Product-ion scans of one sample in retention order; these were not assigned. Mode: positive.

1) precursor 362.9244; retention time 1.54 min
158.964 999
226.952 275
156.003 153
177.984 98
146.058 35
159.966 24
112.013 19
163.033 18
188.070 17
203.052 17
144.081 17
157.006 16
360.020 16
130.064 15
258.114 12
227.953 11
245.974 10

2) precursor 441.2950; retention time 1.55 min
441.295 999
236.033 266
175.034 135
171.001 97
363.264 80
275.134 75
234.073 74
245.128 73
231.096 66
315.154 63
235.162 59
307.069 59
190.046 58
216.169 58
97.035 55
177.988 54
182.079 52
208.107 52
392.707 51
142.085 49
195.006 48
156.004 47
144.063 46
316.167 45
96.043 44
177.052 44
226.952 44
228.107 44
168.099 43
427.225 40
238.908 37
264.968 35
304.019 34
126.062 33
190.081 33
263.035 33

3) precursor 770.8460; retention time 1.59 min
156.004 999
236.033 445
291.981 445
577.022 384
502.051 323
599.003 317
245.972 305
175.036 299
537.095 280
223.988 274
357.006 274
465.995 268
422.028 262
226.950 244
501.171 244
210.767 231
245.132 231
500.126 225
618.122 225
164.995 207
311.000 207
204.058 201
614.015 189
249.061 183
275.049 183
307.046 183
380.099 183
428.107 177
444.012 177
501.883 177
625.688 177
289.012 171
568.208 171
750.183 171
757.984 171
397.211 165

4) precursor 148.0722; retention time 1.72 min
103.054 999
118.063 206
120.079 186
131.052 162
133.077 133
107.049 91
117.059 91
105.043 80
117.036 77
110.059 74
121.025 74
122.102 74
105.069 71
107.032 71
123.088 68
97.966 65
115.003 62
124.005 59
121.836 56
132.084 56
116.052 53
142.068 47
135.026 44
128.050 41
95.048 32
100.913 32

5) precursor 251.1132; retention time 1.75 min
193.133 999
120.079 989
103.053 502
139.980 439
104.053 404
112.036 375
115.052 370
105.070 361
134.096 346
144.112 336
158.061 327
121.968 312
166.968 302
95.059 297
136.086 297
100.075 292
146.060 288
122.058 278
122.096 273
99.071 268
138.969 263
129.100 258
110.069 253
141.981 249
96.043 244
152.108 244
106.070 239
163.085 239
175.120 239
95.030 229
119.049 229
194.134 224
222.054 224
135.090 219
134.026 214
144.958 210

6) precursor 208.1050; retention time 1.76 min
121.027 999
138.055 234
98.059 115
154.072 82
121.968 71
107.047 70
122.031 67
139.978 52
108.066 48
110.057 47
95.049 44
103.052 42
118.064 41
123.092 41
134.092 37
120.079 36
109.073 33
177.101 33
183.150 33
146.060 31
138.126 31
105.068 29
116.057 29
120.957 28
149.107 28
124.072 28
132.078 28
122.058 27
107.071 26
126.130 26
123.032 24
121.077 24
138.971 24
100.078 23
139.059 23
153.066 23

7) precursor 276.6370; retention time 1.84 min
120.080 999
220.087 936
192.095 859
138.065 534
112.086 515
203.085 497
191.086 493
98.076 488
104.051 466
167.994 452
146.060 443
199.057 425
105.068 411
156.102 398
115.031 393
126.055 321
132.066 307
127.057 303
202.077 289
110.069 285
204.091 285
100.019 271
120.939 271
98.060 262
205.102 262
139.091 258
230.139 258
139.068 253
95.059 249
197.128 235
228.117 235
131.049 230
171.094 230
215.098 230
183.091 226
200.063 226

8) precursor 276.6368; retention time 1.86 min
120.080 999
192.093 841
220.087 695
203.085 575
191.085 567
112.085 476
199.057 468
215.100 413
126.053 395
138.066 388
97.027 348
129.068 318
115.031 311
110.069 307
105.069 304
205.102 300
115.088 282
127.091 278
197.127 278
105.994 267
101.095 252
175.118 245
172.060 230
219.080 230
129.100 227
107.049 209
111.089 205
115.053 205
164.027 198
206.144 198
114.100 190
130.049 190
275.114 190
141.064 187
137.023 183
104.052 168

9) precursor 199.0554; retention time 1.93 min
124.110 999
100.074 844
154.075 779
197.129 523
98.058 511
153.064 470
142.061 458
143.067 345
112.076 339
179.081 315
169.134 274
97.968 268
124.049 268
109.075 256
120.080 256
129.069 244
113.022 238
115.054 238
117.071 238
116.982 220
118.924 220
181.149 220
168.088 214
103.019 208
103.052 208
169.000 208
137.105 196
141.088 196
181.072 196
124.966 190
149.999 190
114.023 184
115.036 184
119.049 184
180.046 184
133.077 178

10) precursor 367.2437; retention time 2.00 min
367.245 999
286.207 754
135.091 409
126.103 339
286.706 299
164.071 269
112.086 253
188.071 249
256.212 199
118.065 181
230.165 170
146.061 159
175.118 151
222.160 133
239.187 130
131.049 123
95.059 109
109.075 100
154.098 94
140.080 91
253.163 88
337.723 86
181.098 81
188.151 81
122.061 81
358.731 81
132.081 79
156.081 79
332.111 74
115.085 72
301.234 71
194.163 70
158.095 67
258.116 66
130.066 64
96.080 63

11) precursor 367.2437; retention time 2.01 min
286.205 999
367.247 996
126.101 350
135.091 328
164.072 309
286.708 299
112.086 239
115.086 230
188.070 192
144.080 143
239.187 143
256.213 141
301.231 138
146.059 132
230.163 132
118.064 128
277.693 117
95.060 111
229.095 109
122.058 106
181.098 106
131.049 98
288.204 98
194.166 93
106.063 91
283.224 87
253.163 84
140.080 83
175.118 77
159.090 70
221.154 64
284.209 64
337.722 64
172.060 63
170.058 61
119.069 61

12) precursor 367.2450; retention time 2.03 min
367.245 999
286.206 819
135.091 360
126.102 350
286.707 282
164.071 254
112.086 228
122.059 202
239.186 132
256.213 127
188.071 112
146.060 108
181.098 106
301.234 99
144.080 89
229.099 84
129.100 84
156.080 84
358.732 82
115.085 79
230.164 77
287.210 75
118.065 74
140.082 70
197.166 69
225.170 68
288.207 67
284.206 65
154.098 60
175.118 60
106.062 57
95.060 55
130.064 55
263.200 55
294.184 55
99.042 53

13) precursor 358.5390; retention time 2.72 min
129.101 999
115.085 851
133.061 712
143.117 460
143.079 325
183.121 317
112.087 278
110.060 270
139.085 227
100.075 225
134.956 208
129.069 186
167.085 171
138.065 167
211.121 150
106.027 148
113.070 148
155.081 148
199.108 145
251.153 145
138.101 143
175.089 143
187.108 143
127.086 139
164.109 139
312.181 139
320.202 139
310.185 135
110.094 126
320.171 126
116.034 122
120.080 122
223.155 120
230.127 120
130.086 116
154.095 116

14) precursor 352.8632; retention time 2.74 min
336.158 999
351.159 970
197.125 776
334.166 689
192.065 659
286.207 621
187.108 611
286.703 543
308.166 543
265.153 514
149.062 485
265.120 485
280.106 485
350.175 475
219.078 466
292.134 466
157.068 456
96.044 446
236.992 446
255.135 436
310.062 436
352.868 436
259.047 427
130.086 417
143.114 417
166.120 417
337.180 417
115.084 407
270.837 407
232.127 398
143.083 388
175.087 388
177.112 388
223.001 388
312.170 388
339.128 388

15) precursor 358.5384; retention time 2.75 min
352.866 999
133.061 724
338.202 615
115.085 519
143.117 513
353.199 471
171.114 328
143.081 166
129.101 134
173.093 125
187.107 104
320.200 87
100.076 83
145.097 83
347.194 80
226.120 77
244.131 67
341.706 65
335.704 64
127.086 62

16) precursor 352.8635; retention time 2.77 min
352.865 999
187.109 861
336.160 806
350.167 623
351.169 578
221.123 568
308.179 568
297.147 550
157.979 486
291.132 486
311.140 477
332.679 477
258.115 467
333.686 449
286.112 431
252.085 422
290.155 422
297.118 422
288.169 412
320.159 412
271.166 394
283.077 376
296.169 367
122.025 358
132.074 358
171.116 358
257.127 358
299.679 358
350.212 358
148.076 348
177.107 348
145.050 339
286.214 339
116.070 330
204.103 330

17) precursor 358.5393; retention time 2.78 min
352.865 999
143.117 650
338.202 549
353.199 500
115.085 497
133.061 480
143.081 459
171.113 406
347.190 151
100.076 145
187.106 145
129.102 133
338.871 104
155.082 76
145.097 74
186.012 74
280.992 68

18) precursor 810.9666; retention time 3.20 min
188.092 999
170.081 755
138.055 545
128.070 266
218.066 196
126.054 187
168.066 184
608.230 153
421.145 133
204.087 115
189.095 104
146.081 85
405.150 83
171.085 75
200.055 68
186.076 51
236.076 50
609.235 47
423.162 44
139.057 41
110.059 38
422.148 36
111.043 30
387.141 28
96.044 27
144.065 26
129.074 21
169.068 19
219.070 19
206.101 18
205.088 18
127.059 16
406.155 14
610.233 13
172.086 12
391.174 12

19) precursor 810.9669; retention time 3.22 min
188.092 999
170.081 741
138.055 481
128.070 243
218.066 224
168.066 207
126.054 184
608.229 180
421.146 166
204.087 119
189.095 84
146.080 77
405.151 71
171.084 59
186.076 53
200.055 50
110.059 50
423.162 49
236.076 47
609.232 45
111.043 44
139.058 40
422.150 30
219.070 28
387.141 28
96.043 27
144.064 23
206.103 20
129.072 19
127.057 19
182.045 18
406.154 18
100.074 16
391.171 16
190.096 15
98.059 14

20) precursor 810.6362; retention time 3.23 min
188.092 999
170.081 734
138.054 437
128.070 242
218.066 220
608.230 191
168.066 182
126.054 181
421.145 149
204.086 142
189.095 106
146.081 80
405.152 78
200.056 66
171.084 63
186.076 61
236.077 54
110.059 49
423.160 49
139.057 45
609.234 44
96.043 37
111.043 33
422.147 28
144.065 28
387.141 27
206.102 24
129.073 22
219.070 22
127.057 21
205.089 21
391.171 20
98.058 20
190.096 16
100.075 15
169.070 14

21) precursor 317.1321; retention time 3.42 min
234.107 999
104.052 780
162.975 588
129.070 434
129.102 391
255.117 358
133.030 344
314.151 337
243.148 330
315.139 325
277.122 320
138.064 292
136.076 268
301.123 240
132.104 209
240.139 204
110.071 192
258.116 190
126.100 185
147.025 183
110.060 178
179.081 178
134.026 176
203.087 176
211.104 173
127.085 171
112.088 169
153.099 164
180.984 164
144.112 161
177.111 159
175.082 157
175.120 154
95.060 152
215.102 150
150.063 147

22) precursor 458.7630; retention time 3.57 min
450.251 999
428.257 909
227.139 456
428.758 353
450.753 321
298.176 211
199.144 186
406.244 169
458.764 143
419.251 111
429.260 98
451.255 89
406.743 83
228.141 74
419.752 73
414.754 66
441.247 65
175.118 57
315.191 53
129.102 50
299.180 47
386.719 47
456.938 47
143.118 45
337.185 42
171.114 42
344.181 36
429.763 36
115.087 35
201.099 34
430.243 34
286.185 33
365.228 33
267.133 32
451.758 31
245.114 31

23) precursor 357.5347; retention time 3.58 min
203.085 999
208.060 381
347.146 182
326.149 179
136.076 172
265.155 169
104.052 164
204.091 156
129.102 128
294.158 126
354.164 121
255.146 118
283.096 115
280.994 113
355.151 106
186.114 105
110.070 100
150.059 100
355.202 97
221.091 96
324.151 96
314.146 93
286.206 92
262.118 90
277.122 90
209.063 89
199.054 87
315.851 87
133.031 86
134.978 86
296.140 86
354.110 86
355.126 86
171.116 83
273.170 83
317.164 83

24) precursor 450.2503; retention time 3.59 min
169.097 999
236.129 855
129.101 820
141.101 791
227.139 653
110.071 629
128.107 572
127.039 537
175.119 537
367.248 525
207.110 519
136.075 468
195.113 433
112.086 421
116.069 421
388.751 404
173.094 399
294.151 393
188.069 387
269.150 387
448.254 381
165.093 375
368.244 364
132.101 358
201.124 358
120.078 347
197.128 341
287.164 329
102.053 312
218.118 312
104.051 306
147.111 306
156.103 306
164.034 306
341.178 306
157.128 300

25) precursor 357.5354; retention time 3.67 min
208.061 999
203.085 912
104.052 330
136.075 200
129.102 192
120.081 169
128.107 157
204.087 145
354.240 127
227.140 125
238.924 123
126.102 112
166.054 107
181.099 107
281.156 104
286.206 102
301.109 102
280.165 100
340.146 100
349.214 100
112.087 96
345.211 96
158.063 94
239.108 94
276.006 92
354.218 92
276.058 91
354.170 90
150.059 88
209.063 87
349.706 87
98.060 86
283.095 86
299.174 83
276.144 82
355.181 82

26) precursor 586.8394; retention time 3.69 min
245.113 999
584.292 314
227.103 224
211.144 197
340.187 166
148.060 129
585.305 117
183.148 106
471.210 100
246.118 99
102.053 87
199.106 78
209.092 78
232.992 77
341.190 55
212.148 55
181.097 53
472.239 47
356.147 45
227.128 41
578.331 39
312.194 38
169.099 35
310.177 34
245.149 32
578.833 32
584.408 32
184.150 31
133.061 31
226.118 30
126.054 28
134.026 28
583.359 27
101.071 27
98.057 25
188.067 25

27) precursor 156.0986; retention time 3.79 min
128.061 999
106.992 446
115.052 333
143.073 303
103.055 280
116.976 214
127.052 202
104.048 178
113.070 178
130.061 166
135.946 166
99.010 161
100.022 161
129.063 161
101.038 149
114.054 149
116.057 149
118.945 149
95.043 143
100.941 143
97.971 137
108.987 137
141.017 137
109.031 131
109.990 119
144.080 119
111.913 113
112.040 113
135.030 113
126.955 107
128.950 107
153.112 107
131.044 101
134.986 101
110.071 95
112.087 95

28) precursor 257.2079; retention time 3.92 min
114.091 999
142.086 212
120.080 167
134.955 163
112.086 134
194.137 128
208.135 107
133.074 90
132.044 66
126.102 65
128.143 61
183.093 61
97.075 57
95.060 55
146.061 55
148.076 55
98.058 53
193.132 53
164.095 51
106.063 48
105.068 48
209.136 46
130.066 45
117.069 42
175.086 42
96.080 41
116.069 41
169.095 41
130.082 40
235.147 40
115.091 39
128.068 37
122.059 37
123.090 37
179.081 37
189.137 37

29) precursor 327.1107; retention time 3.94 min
104.052 999
164.093 870
107.048 577
120.080 553
110.060 551
150.091 516
228.126 473
95.059 403
150.057 396
133.031 337
205.119 331
122.095 320
116.071 295
126.103 278
129.102 261
152.946 260
226.165 256
167.118 251
111.091 235
173.070 217
129.069 213
128.070 195
127.087 188
136.086 186
141.113 181
153.103 181
138.065 174
98.058 172
114.101 163
103.053 159
164.117 158
112.086 152
132.082 143
154.097 141
144.083 138
133.087 136

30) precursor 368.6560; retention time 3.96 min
196.094 999
197.098 118
198.112 87
129.070 71
129.101 66
355.149 65
156.101 62
194.093 60
290.074 57
212.059 54
230.071 50
181.086 45
363.686 43
120.079 41
104.051 38
237.112 38
226.155 37
134.027 34
308.086 34
367.136 33
179.047 32
253.096 32
284.196 32
354.140 32
177.104 31
197.130 31
349.169 31
110.060 31
150.056 30
131.046 30
126.101 30
245.120 28
133.031 28
177.032 27
317.138 27
174.111 27

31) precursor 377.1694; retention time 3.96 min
368.658 999
369.160 350
303.138 180
104.052 144
281.144 131
369.660 101
346.664 80
326.145 71
332.666 65
126.102 61
138.065 48
294.133 43
282.139 38
347.161 36
317.141 30
133.032 30
370.162 30
150.058 29
333.167 26
272.137 23
360.155 23
359.652 20
347.658 20
95.060 20
259.132 20
267.146 19
112.084 18
129.102 17
115.085 17
377.173 17
116.070 17
370.662 15
290.147 15
122.083 14
237.134 14
279.198 14

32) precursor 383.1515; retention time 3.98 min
380.236 999
136.974 913
211.145 842
148.059 651
183.150 562
262.056 536
104.052 528
279.198 518
129.102 502
130.049 458
191.978 455
128.107 431
150.059 398
230.114 358
308.979 356
129.069 353
367.245 353
286.206 343
306.047 343
221.090 324
380.733 319
214.987 316
279.698 311
120.079 301
344.135 293
157.063 285
175.086 269
99.090 267
244.164 261
136.075 254
280.139 243
278.052 238
227.141 235
326.695 230
110.070 225
197.096 222

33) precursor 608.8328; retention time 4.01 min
600.323 999
600.825 650
578.327 360
608.837 347
227.139 308
578.830 302
601.326 195
298.175 126
579.332 77
199.143 76
569.819 68
601.827 54
556.315 48
569.316 43
201.123 36
487.260 35
133.059 34
556.817 34
299.176 33
591.809 29
570.316 29
416.222 28
592.311 27
528.792 26
602.325 26
369.212 25
451.739 24
129.102 24
536.790 21
579.839 21
171.114 20
244.130 19
487.754 19
534.803 18
393.115 18
229.153 17

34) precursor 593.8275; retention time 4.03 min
585.318 999
227.139 779
563.324 655
298.176 450
585.818 343
563.823 309
199.144 249
344.181 221
133.060 217
129.102 216
586.320 196
554.818 151
554.315 116
213.123 114
228.143 113
197.128 113
155.082 109
169.134 108
212.138 100
299.178 90
157.065 89
541.303 85
415.237 85
586.824 79
159.092 78
127.085 74
471.223 71
369.218 70
564.322 69
450.263 69
143.116 67
576.806 65
414.739 64
472.253 64
593.825 64
284.163 63

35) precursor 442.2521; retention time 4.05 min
385.712 999
442.254 633
305.095 468
386.212 360
323.107 296
265.064 149
386.714 102
211.144 98
162.024 93
133.060 90
202.068 90
224.073 89
306.099 87
183.149 86
116.015 74
253.064 72
377.199 71
131.128 69
330.204 63
319.685 54
144.011 50
426.115 49
148.042 48
324.108 45
227.138 41
201.124 40
306.188 40
126.054 39
267.080 38
305.689 36
146.028 34
377.698 32
220.080 30
263.143 29
387.216 29
198.060 27

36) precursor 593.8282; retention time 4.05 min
585.319 999
585.819 604
563.323 412
593.831 307
344.182 293
563.825 277
227.139 262
586.320 228
298.176 195
586.827 74
554.814 71
564.322 70
197.130 68
541.307 66
133.059 61
199.145 44
345.185 43
472.752 41
213.123 39
352.150 39
554.319 39
284.160 38
497.294 38
585.866 36
576.809 35
155.081 34
157.065 33
346.142 33
415.232 33
521.784 33
414.743 30
436.735 30
442.756 28
169.133 28
185.127 28
442.254 27

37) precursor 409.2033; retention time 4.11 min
409.204 999
338.169 889
323.196 328
230.139 247
267.132 189
120.080 157
339.171 122
407.189 118
129.103 106
216.063 99
371.216 98
164.105 94
110.069 88
136.075 85
196.134 83
212.128 82
320.159 78
104.051 77
221.126 74
113.070 73
324.200 71
349.184 70
249.122 68
389.226 67
111.043 67
234.072 65
169.132 63
132.100 62
177.099 62
156.076 59
102.054 54
245.185 54
166.086 52
134.026 51
146.061 51
201.125 51

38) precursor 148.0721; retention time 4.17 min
103.054 999
120.044 745
137.046 632
120.080 352
107.049 234
144.078 161
128.049 143
105.043 141
143.072 138
105.065 133
131.048 116
130.067 113
104.054 108
119.036 103
127.054 93
128.119 93
116.906 81
128.063 81
133.051 81
100.993 78
118.065 75
135.029 70
106.068 68
129.069 68
121.040 65
108.015 63
117.061 63
123.052 63
119.073 60
133.910 60
145.070 58
115.052 53
129.043 53
102.045 50
140.043 50
105.867 45

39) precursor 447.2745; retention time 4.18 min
337.218 999
365.230 750
305.095 659
337.720 620
379.248 531
333.223 495
323.106 392
279.170 331
328.705 325
365.729 267
201.124 255
371.179 255
202.069 251
265.065 231
120.079 207
162.021 203
447.272 182
254.102 180
379.746 179
444.125 178
224.074 175
148.061 159
333.722 155
244.165 150
271.108 150
196.095 144
226.155 137
129.101 136
183.150 131
443.767 130
445.264 130
380.247 129
189.135 125
144.010 119
227.140 108
272.187 107

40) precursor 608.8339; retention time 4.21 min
600.324 999
600.824 559
608.836 372
578.329 368
227.139 351
578.828 288
601.325 222
298.177 215
569.323 131
579.331 112
569.826 98
601.828 88
199.144 75
245.114 58
228.142 51
133.061 46
465.264 44
596.311 41
556.814 38
556.307 38
487.262 37
379.750 35
429.746 35
249.006 34
596.807 33
451.739 33
357.122 32
419.123 32
369.211 31
379.243 28
344.092 28
570.326 26
299.178 25
288.051 25
603.818 25
470.260 25

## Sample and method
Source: Photorhabdus or Xenorhabdus
Mass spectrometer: impact
Preparation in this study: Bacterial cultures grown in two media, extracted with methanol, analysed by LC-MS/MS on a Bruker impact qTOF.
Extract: methanol
Method: Bruker impact qTOF LC-MS/MS
Material: bacterial culture extract
Dataset: PhotoXeno Thai screen
